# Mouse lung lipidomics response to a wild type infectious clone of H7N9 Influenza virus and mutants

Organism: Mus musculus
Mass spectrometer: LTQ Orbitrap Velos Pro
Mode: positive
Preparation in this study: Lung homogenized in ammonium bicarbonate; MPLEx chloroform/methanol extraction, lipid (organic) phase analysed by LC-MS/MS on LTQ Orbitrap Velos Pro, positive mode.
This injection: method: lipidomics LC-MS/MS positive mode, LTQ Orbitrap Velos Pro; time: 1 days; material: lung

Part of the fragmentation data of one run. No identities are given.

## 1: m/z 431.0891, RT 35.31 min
(361.026, 100) (98.984, 87) (343.016, 67) (149.045, 36) (208.953, 19) (360.029, 18) (359.028, 17) (151.042, 14) (341.018, 12) (342.019, 12) (210.950, 9) (167.055, 7) (326.984, 7) (431.088, 7)

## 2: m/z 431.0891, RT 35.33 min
(342.941, 100) (320.879, 25) (340.997, 19) (342.021, 17) (318.853, 13) (237.104, 6) (413.258, 5) (311.340, 3) (360.956, 2) (208.959, 2) (385.093, 2)

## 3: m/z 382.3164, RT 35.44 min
(103.056, 100) (175.069, 45) (337.202, 18) (364.303, 15) (365.285, 5) (324.274, 3) (336.160, 3) (338.096, 3) (322.156, 3) (346.332, 2)

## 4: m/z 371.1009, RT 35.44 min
(195.036, 100) (116.968, 15) (329.008, 11) (310.997, 10) (268.950, 8) (353.044, 4) (355.069, 3) (159.015, 3) (285.010, 3) (314.188, 2) (192.897, 2)

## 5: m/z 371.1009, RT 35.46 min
(355.077, 100) (329.035, 51) (259.149, 28) (314.177, 12) (353.213, 11) (194.968, 11) (129.037, 10) (241.196, 10) (315.182, 7) (295.072, 7) (147.009, 6) (310.968, 5) (329.825, 4) (326.210, 3)

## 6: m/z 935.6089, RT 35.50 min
(873.526, 100) (917.679, 72) (848.653, 39) (850.543, 38) (891.007, 34) (818.528, 28) (819.655, 25) (899.459, 23) (816.606, 23) (748.548, 20) (891.816, 20) (824.732, 20) (900.723, 19) (815.707, 19)

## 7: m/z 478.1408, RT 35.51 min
(433.272, 100) (461.173, 73) (460.460, 33) (429.094, 16) (415.265, 15) (459.542, 10) (169.082, 6) (418.685, 6) (113.102, 6) (371.027, 5) (397.240, 5) (379.379, 5) (141.117, 5) (442.325, 4)

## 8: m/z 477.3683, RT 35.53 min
(459.425, 100) (432.177, 41) (460.326, 33) (433.058, 19) (419.242, 18) (417.189, 11) (403.352, 11) (468.957, 10) (441.491, 9) (269.278, 8) (401.259, 7) (123.028, 7) (421.444, 7) (375.230, 6)

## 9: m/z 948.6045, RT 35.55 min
(861.593, 100) (930.833, 80) (684.703, 74) (888.676, 74) (863.625, 62) (830.376, 57) (913.782, 56) (931.562, 56) (932.738, 55) (917.707, 53) (857.488, 47) (921.685, 42) (665.360, 38) (832.846, 37)

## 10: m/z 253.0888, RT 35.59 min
(235.181, 100) (211.035, 81) (195.004, 74) (59.039, 28) (217.256, 19) (192.996, 16) (197.143, 9) (168.984, 8) (207.231, 8) (236.107, 5) (125.112, 5) (139.042, 5) (147.132, 3) (165.020, 3)

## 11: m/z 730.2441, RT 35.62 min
(445.135, 100) (429.131, 91) (371.099, 62) (667.208, 43) (355.077, 35) (223.091, 14) (297.092, 14) (281.063, 13) (519.186, 13) (206.970, 8) (651.069, 7) (341.070, 5) (589.520, 5) (315.031, 4)

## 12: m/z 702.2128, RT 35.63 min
(445.135, 100) (667.161, 99) (429.065, 51) (371.172, 48) (684.581, 33) (355.141, 20) (297.108, 17) (314.951, 15) (222.927, 15) (685.533, 15) (281.121, 12) (364.334, 11) (519.256, 10) (683.887, 9)
